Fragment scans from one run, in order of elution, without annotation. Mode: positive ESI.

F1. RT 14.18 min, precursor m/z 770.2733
m/e | rel. int.
184.0736 | 999
355.0698 | 813
356.0700 | 454
285.0081 | 389
281.0511 | 280
239.0957 | 270
357.0714 | 261
299.0623 | 259
159.1155 | 249
770.2821 | 244
225.0418 | 179
419.0016 | 166
400.9821 | 130
282.0524 | 123
303.0208 | 123
167.0575 | 117
267.0014 | 117
149.0437 | 116
577.1276 | 108
359.0295 | 107
373.0745 | 107
504.1002 | 107
578.1355 | 104
767.1677 | 103
301.0549 | 92
255.1154 | 89
241.0922 | 86
267.9984 | 83

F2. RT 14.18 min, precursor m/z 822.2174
m/e | rel. int.
355.0704 | 999
299.0605 | 979
371.1017 | 753
225.0444 | 564
372.1060 | 535
285.0069 | 393
184.0735 | 388
489.0563 | 386
359.0282 | 363
300.0634 | 348
415.0343 | 337
357.0620 | 332
223.0630 | 326
418.9882 | 325
400.9875 | 310
266.9982 | 305
297.0880 | 285
281.0509 | 265
283.0287 | 252
344.9772 | 232
491.0537 | 223
207.0296 | 219
447.1320 | 216
226.0439 | 212
268.9832 | 209
445.1127 | 194
239.0958 | 187
356.0753 | 181

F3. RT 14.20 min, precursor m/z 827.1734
m/e | rel. int.
827.1741 | 999
184.0741 | 339
371.1019 | 184
373.1035 | 162
281.0524 | 146
299.0595 | 125
356.0700 | 119
239.0967 | 107
357.0638 | 90
374.0972 | 81
823.2122 | 78
824.2139 | 78
227.0374 | 75
355.0858 | 72
415.0326 | 69
355.0641 | 64
226.0439 | 63
207.0290 | 61
372.1011 | 59
223.0838 | 58
267.0051 | 58
269.0014 | 53
375.0807 | 53
399.1883 | 52
283.0366 | 52
285.0044 | 49
300.0576 | 46
197.0653 | 45

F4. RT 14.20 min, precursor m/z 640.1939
m/e | rel. int.
355.0680 | 999
357.0682 | 471
299.0631 | 458
640.1938 | 451
356.0694 | 346
251.0941 | 292
400.9880 | 244
577.1249 | 205
221.0866 | 192
149.0440 | 184
418.9966 | 182
167.0544 | 176
239.0974 | 162
225.0454 | 158
266.9936 | 151
281.0485 | 150
373.0797 | 146
283.0541 | 143
267.9967 | 128
579.1221 | 119
578.1084 | 109
282.0499 | 101
563.0862 | 100
285.0086 | 97
489.0607 | 95
169.0535 | 91
265.0258 | 89
223.0677 | 80

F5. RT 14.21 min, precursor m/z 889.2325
m/e | rel. int.
429.0888 | 999
355.0704 | 866
299.0624 | 620
239.0952 | 619
359.0282 | 441
430.0886 | 405
225.0436 | 384
149.0444 | 299
356.0710 | 297
167.0554 | 237
431.0889 | 215
285.0108 | 193
357.0680 | 168
221.0840 | 160
281.0514 | 155
300.0631 | 151
240.0960 | 146
360.0282 | 143
266.9985 | 132
341.0178 | 122
415.0354 | 97
361.0258 | 97
295.1043 | 94
147.0657 | 92
301.0605 | 90
344.9768 | 90
207.0319 | 81
503.1078 | 77

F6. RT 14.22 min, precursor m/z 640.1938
m/e | rel. int.
355.0705 | 999
299.0611 | 404
640.1912 | 254
285.0078 | 224
356.0718 | 223
357.0646 | 160
577.1271 | 160
281.0550 | 145
239.0954 | 140
267.0004 | 102
225.0390 | 88
373.0877 | 87
345.9815 | 81
579.1274 | 77
195.0852 | 76
223.0637 | 74
207.0311 | 71
578.1253 | 70
167.0598 | 69
359.0259 | 67
358.0710 | 64
418.9935 | 61
563.0815 | 61
287.0042 | 56
580.1138 | 56
301.0597 | 53
415.0323 | 53
374.0862 | 52

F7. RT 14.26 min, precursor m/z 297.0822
m/e | rel. int.
283.0334 | 999
265.0191 | 682
281.0515 | 348
141.0920 | 298
295.1570 | 298
284.0409 | 285
210.0847 | 254
267.0017 | 254
127.0138 | 242
237.0850 | 223
123.0411 | 217
226.0387 | 205
248.9903 | 205
125.9843 | 199
229.0032 | 199
152.0843 | 186
257.0598 | 180
125.0202 | 174
195.1030 | 161
209.0058 | 161
282.0631 | 155
227.0249 | 149
287.0051 | 149
160.9144 | 143
207.0310 | 143
268.0008 | 143
156.9597 | 136
247.0083 | 136

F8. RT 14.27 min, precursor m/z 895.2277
m/e | rel. int.
431.0874 | 999
299.0609 | 746
429.0886 | 724
239.0956 | 716
355.0696 | 710
356.0719 | 652
225.0420 | 647
357.0679 | 643
430.0894 | 612
432.0870 | 559
149.0444 | 497
300.0626 | 480
167.0551 | 436
285.0086 | 426
359.0299 | 421
240.0954 | 415
361.0258 | 407
301.0591 | 338
241.0923 | 313
227.0425 | 306
360.0284 | 299
150.0464 | 263
221.0842 | 234
281.0502 | 221
286.0119 | 215
362.0300 | 195
343.0099 | 192
358.0646 | 190

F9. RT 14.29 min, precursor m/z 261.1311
m/e | rel. int.
261.1304 | 999
238.8856 | 80
115.0755 | 71
207.0702 | 65
243.8782 | 59
233.8993 | 58
98.0672 | 56
238.9867 | 49
82.9449 | 44
196.9738 | 43
228.8935 | 37
192.8764 | 35
176.9996 | 34
216.8762 | 30
162.9018 | 28
244.1042 | 25

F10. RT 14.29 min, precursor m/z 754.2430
m/e | rel. int.
355.0722 | 999
754.2444 | 722
285.0138 | 481
299.0624 | 467
356.0756 | 464
266.9984 | 429
184.0744 | 225
300.0663 | 223
239.0924 | 200
344.9839 | 196
384.9520 | 193
281.0512 | 182
221.0841 | 174
373.0817 | 166
167.0541 | 161
357.0700 | 147
240.0955 | 144
283.0298 | 117
153.0520 | 116
149.0462 | 105
400.9869 | 105
145.0680 | 97
225.0452 | 97
345.9655 | 95
418.9941 | 95
286.0058 | 92
752.4808 | 92
415.0284 | 90

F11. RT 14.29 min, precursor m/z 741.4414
m/e | rel. int.
741.4406 | 999
184.0720 | 75
355.0668 | 72
271.1494 | 69
695.4460 | 61
281.0527 | 49
299.0706 | 45
429.0789 | 45
243.1269 | 41
359.1687 | 41
300.0565 | 38
124.0420 | 38
310.3047 | 37
383.1283 | 37
573.2466 | 37
223.0582 | 36
430.0728 | 36
451.1932 | 35
670.3317 | 35
197.0101 | 35
248.9942 | 35
739.3711 | 35
653.4635 | 33
391.1701 | 32
466.2259 | 32
280.2188 | 32
419.1825 | 32
253.1104 | 31

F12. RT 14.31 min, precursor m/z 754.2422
m/e | rel. int.
355.0700 | 999
754.2339 | 535
239.0960 | 514
356.0714 | 404
299.0611 | 397
184.0758 | 353
167.0552 | 318
344.9726 | 298
285.0075 | 249
149.0473 | 245
266.9987 | 242
300.0616 | 208
373.0878 | 178
221.0852 | 176
281.0538 | 164
578.1067 | 155
751.4869 | 152
357.0778 | 150
419.9894 | 129
179.0630 | 120
283.0525 | 113
268.9779 | 111
287.0027 | 108
579.1186 | 95
240.0943 | 94
751.3652 | 88
191.0019 | 86
437.2887 | 86

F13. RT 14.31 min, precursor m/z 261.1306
m/e | rel. int.
261.1324 | 999
116.9712 | 69
176.0290 | 56
103.0111 | 53
80.9500 | 47
228.8938 | 45
112.0852 | 43
173.1320 | 43
239.0927 | 43
82.9436 | 39
163.1461 | 38
228.8707 | 32
165.1049 | 31
105.0712 | 30
251.9136 | 29
202.8619 | 27
258.0075 | 25
192.8653 | 23
174.9823 | 19

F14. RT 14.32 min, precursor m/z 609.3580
m/e | rel. int.
609.3586 | 999
607.3000 | 45
271.1187 | 23
275.9137 | 21
121.0663 | 20
167.0643 | 20
167.0886 | 19
327.2535 | 19
285.1712 | 18
307.2936 | 18
376.1737 | 18
198.0323 | 17
265.1174 | 17
283.1181 | 17
354.3275 | 17
383.1689 | 17
138.9776 | 17
257.1324 | 17
135.0052 | 16
183.0531 | 16
284.8039 | 16
445.2089 | 16
606.4241 | 16
148.9338 | 16
211.0561 | 15
245.1025 | 15
246.1186 | 15
299.0666 | 15

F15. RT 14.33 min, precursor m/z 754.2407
m/e | rel. int.
355.0703 | 999
299.0628 | 590
239.0956 | 544
754.2397 | 472
184.0756 | 275
356.0757 | 258
281.0507 | 232
285.0147 | 214
326.9647 | 186
418.9964 | 176
373.0891 | 173
357.0723 | 157
149.0437 | 153
240.0999 | 151
577.1223 | 140
147.0636 | 136
267.0026 | 136
221.0823 | 133
80.9485 | 130
400.9796 | 130
579.1370 | 125
265.0297 | 117
402.9627 | 110
578.1302 | 108
91.0570 | 92
416.0381 | 86
225.0391 | 85
402.9994 | 85

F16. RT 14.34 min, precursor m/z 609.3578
m/e | rel. int.
609.3578 | 999
155.0299 | 18
193.0800 | 17
606.4113 | 15
355.0639 | 13
607.3414 | 13
149.1333 | 12
375.1442 | 12
605.5604 | 12
165.0850 | 12
573.3646 | 12
453.2673 | 11
151.1466 | 11
170.0555 | 11
351.1952 | 11
607.8132 | 11
167.1096 | 11
439.1489 | 11
240.1015 | 10
267.0980 | 10
284.9989 | 10
359.1619 | 10
381.3043 | 10
390.8765 | 10
287.1084 | 10
442.2516 | 10
497.2413 | 10
275.8780 | 10

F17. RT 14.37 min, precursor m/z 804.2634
m/e | rel. int.
371.1013 | 999
299.0621 | 720
355.0692 | 615
445.1191 | 459
503.1090 | 396
429.0891 | 390
372.1010 | 320
285.0102 | 269
359.0292 | 264
225.0429 | 239
373.1002 | 217
504.1066 | 212
446.1209 | 200
281.0500 | 195
223.0638 | 172
356.0717 | 170
430.0876 | 163
300.0627 | 156
267.0001 | 153
447.1182 | 139
251.0956 | 120
431.0868 | 116
505.1074 | 114
239.0952 | 112
357.0677 | 105
149.0456 | 101
341.0167 | 97
301.0599 | 94

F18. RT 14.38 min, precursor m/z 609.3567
m/e | rel. int.
609.3582 | 999
117.0680 | 45
237.1141 | 34
282.2864 | 30
359.2076 | 26
310.3064 | 25
216.8852 | 20
289.2864 | 20
416.0669 | 20
138.9106 | 19
411.0193 | 19
253.1009 | 19
381.1978 | 19
370.2332 | 17
251.1299 | 17
157.8836 | 17
507.4504 | 17
607.4176 | 17
266.9960 | 16
515.7433 | 16
197.0429 | 16
434.8279 | 15
563.5615 | 15
149.0976 | 15
396.9250 | 15
606.4055 | 15
339.0261 | 15
483.9462 | 15

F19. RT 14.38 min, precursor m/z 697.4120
m/e | rel. int.
697.4129 | 999
695.5475 | 139
190.9040 | 45
208.9144 | 44
359.1992 | 43
625.3171 | 38
659.5985 | 31
649.3783 | 28
300.7993 | 27
694.5103 | 26
467.2237 | 24
509.0992 | 24
124.9998 | 24
206.8950 | 23
219.1000 | 23
261.1812 | 23
277.1440 | 23
180.0755 | 22
191.9018 | 22
356.8989 | 22
365.1307 | 22
389.0228 | 22
466.2321 | 22
592.9029 | 22
279.1194 | 21
328.9830 | 21
359.1690 | 21
626.3201 | 21

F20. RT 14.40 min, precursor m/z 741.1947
m/e | rel. int.
299.0623 | 999
359.0279 | 315
149.0437 | 307
300.0639 | 282
281.0507 | 278
167.0559 | 275
503.1062 | 270
301.0596 | 241
429.0889 | 227
355.0717 | 203
239.0971 | 198
225.0436 | 190
344.9768 | 177
360.0284 | 143
415.0379 | 128
504.1114 | 127
91.0570 | 99
147.0659 | 97
431.0900 | 95
361.0263 | 88
326.9651 | 87
285.0082 | 79
430.0916 | 78
267.0009 | 76
283.0399 | 72
221.0849 | 68
345.9775 | 64
505.0918 | 63

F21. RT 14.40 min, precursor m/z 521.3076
m/e | rel. int.
521.3087 | 999
299.0596 | 265
300.0642 | 132
167.0558 | 83
225.0412 | 70
223.0645 | 59
345.9748 | 56
359.0330 | 52
281.0480 | 43
301.0616 | 42
415.0386 | 41
503.1128 | 40
227.0396 | 40
283.0373 | 39
190.8992 | 38
91.0575 | 34
299.0142 | 34
149.0454 | 33
326.9604 | 32
207.0333 | 31
417.0399 | 30
265.0233 | 29
343.0173 | 27
519.5925 | 27
357.1972 | 26
224.0665 | 26
226.0431 | 26
128.9474 | 24

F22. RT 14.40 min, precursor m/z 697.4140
m/e | rel. int.
697.4138 | 999
695.5445 | 124
447.2246 | 33
651.3954 | 31
695.4321 | 29
498.1722 | 28
532.1098 | 28
359.1634 | 26
371.1532 | 26
201.0173 | 26
197.0768 | 25
390.9748 | 25
208.9145 | 22
306.8181 | 22
525.3201 | 22
555.6062 | 22
384.9575 | 21
507.3315 | 21
255.0803 | 21
282.9146 | 21
287.1168 | 21
458.2346 | 21
190.9038 | 20
184.0633 | 20
311.1911 | 20
311.2927 | 20
368.1455 | 20
459.2288 | 20

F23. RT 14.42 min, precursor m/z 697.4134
m/e | rel. int.
697.4163 | 999
695.5453 | 197
183.0594 | 37
199.0937 | 35
695.6221 | 33
271.1527 | 32
347.1953 | 32
96.0836 | 31
625.3085 | 31
226.0781 | 31
361.1238 | 31
85.1018 | 27
199.0561 | 27
355.0050 | 27
233.0694 | 26
333.1196 | 26
635.3127 | 26
197.0521 | 25
231.0912 | 25
341.1561 | 25
358.8268 | 25
369.2091 | 25
407.2022 | 25
418.9888 | 25
695.0898 | 25
181.0863 | 24
614.5392 | 24
694.5009 | 24

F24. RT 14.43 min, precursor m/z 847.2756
m/e | rel. int.
299.0614 | 999
355.0703 | 527
359.0283 | 491
371.1073 | 482
503.1038 | 459
429.0876 | 425
281.0521 | 413
808.0013 | 360
285.0128 | 333
445.1196 | 325
430.0941 | 255
167.0544 | 228
149.0458 | 222
415.0293 | 207
225.0397 | 187
286.0127 | 186
300.0581 | 180
239.0942 | 179
147.0655 | 166
207.0333 | 162
504.1078 | 154
226.0437 | 146
208.0292 | 141
223.0644 | 130
283.0320 | 129
361.0260 | 122
372.1054 | 122
266.9984 | 121

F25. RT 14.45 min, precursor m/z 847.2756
m/e | rel. int.
299.0626 | 999
808.0042 | 612
355.0713 | 422
445.1245 | 373
285.0081 | 346
225.0457 | 340
371.0971 | 338
429.0890 | 336
359.0276 | 330
184.0739 | 293
281.0523 | 289
503.1079 | 284
221.0851 | 170
341.0148 | 156
223.0711 | 146
504.1071 | 143
416.0378 | 140
314.1167 | 131
431.0859 | 126
266.9943 | 124
300.0612 | 121
829.2630 | 121
301.0544 | 118
343.0103 | 118
149.0446 | 114
206.9951 | 113
675.9888 | 111
360.0241 | 109

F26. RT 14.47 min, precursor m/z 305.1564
m/e | rel. int.
305.1585 | 999
303.1394 | 87
249.0489 | 63
138.9094 | 57
303.1784 | 43
162.9784 | 39
159.0040 | 38
222.9786 | 36
90.9748 | 35
91.0530 | 34
212.2000 | 32
245.0330 | 32
212.2345 | 31
168.9991 | 29
275.0696 | 28
302.3070 | 26
120.0800 | 24
252.9295 | 24
213.2389 | 21
237.2515 | 16

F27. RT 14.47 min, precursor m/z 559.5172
m/e | rel. int.
559.5131 | 999
342.7689 | 66
224.0648 | 62
158.9543 | 57
184.8905 | 57
175.9944 | 54
222.8653 | 54
329.1381 | 50
184.0728 | 49
557.4459 | 48
177.0805 | 46
259.1953 | 46
149.0155 | 45
197.0803 | 43
80.9468 | 42
165.0529 | 42
338.1661 | 42
225.8772 | 41
241.0939 | 41
283.1170 | 41
444.2391 | 41
135.0771 | 40
216.9262 | 40
393.2647 | 40
123.0437 | 39
214.9585 | 39
265.0141 | 39
359.0788 | 39

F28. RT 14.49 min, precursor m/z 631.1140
m/e | rel. int.
631.1172 | 999
385.1849 | 83
629.3107 | 74
293.1759 | 61
629.4037 | 61
298.8563 | 60
300.8966 | 58
381.0004 | 58
145.9087 | 54
133.9303 | 50
223.0671 | 50
626.8114 | 50
173.0769 | 48
297.0813 | 48
299.0650 | 48
448.8419 | 48
205.0467 | 46
341.3061 | 44
353.1669 | 44
355.1781 | 44
446.1626 | 44
198.1966 | 43
343.7828 | 43
159.1132 | 42
197.0430 | 42
238.0402 | 42
517.0858 | 42
629.0704 | 42

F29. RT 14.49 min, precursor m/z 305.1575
m/e | rel. int.
305.1575 | 999
80.9478 | 238
118.9708 | 89
184.8880 | 84
99.9519 | 62
138.9038 | 61
275.0736 | 60
286.3273 | 60
228.1481 | 58
162.9179 | 54
139.0890 | 49
175.1004 | 43
91.0523 | 42
236.1167 | 42
187.0579 | 39
244.8439 | 38
303.1781 | 38
220.8137 | 35
237.1065 | 35
167.9963 | 34
162.9992 | 32
222.9788 | 32
204.1018 | 30
303.1224 | 30
201.8735 | 23
204.2567 | 23
212.2352 | 23
272.0147 | 23

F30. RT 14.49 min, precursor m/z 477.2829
m/e | rel. int.
477.2827 | 999
184.8880 | 65
197.0751 | 63
137.0561 | 60
80.9460 | 54
196.0812 | 52
95.0469 | 51
201.0514 | 49
138.9093 | 48
199.0147 | 47
353.1634 | 46
431.2758 | 43
191.0554 | 42
429.7548 | 40
293.1306 | 39
82.9442 | 38
348.0838 | 38
475.3222 | 38
227.1972 | 37
239.0275 | 37
447.2976 | 37
153.0489 | 36
188.0997 | 36
475.2377 | 36
115.0702 | 35
349.1877 | 35
265.1426 | 34
142.0744 | 33

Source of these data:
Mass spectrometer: maXis 4G
Run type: blank
Data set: Nobel twin study blood plasma
Accession: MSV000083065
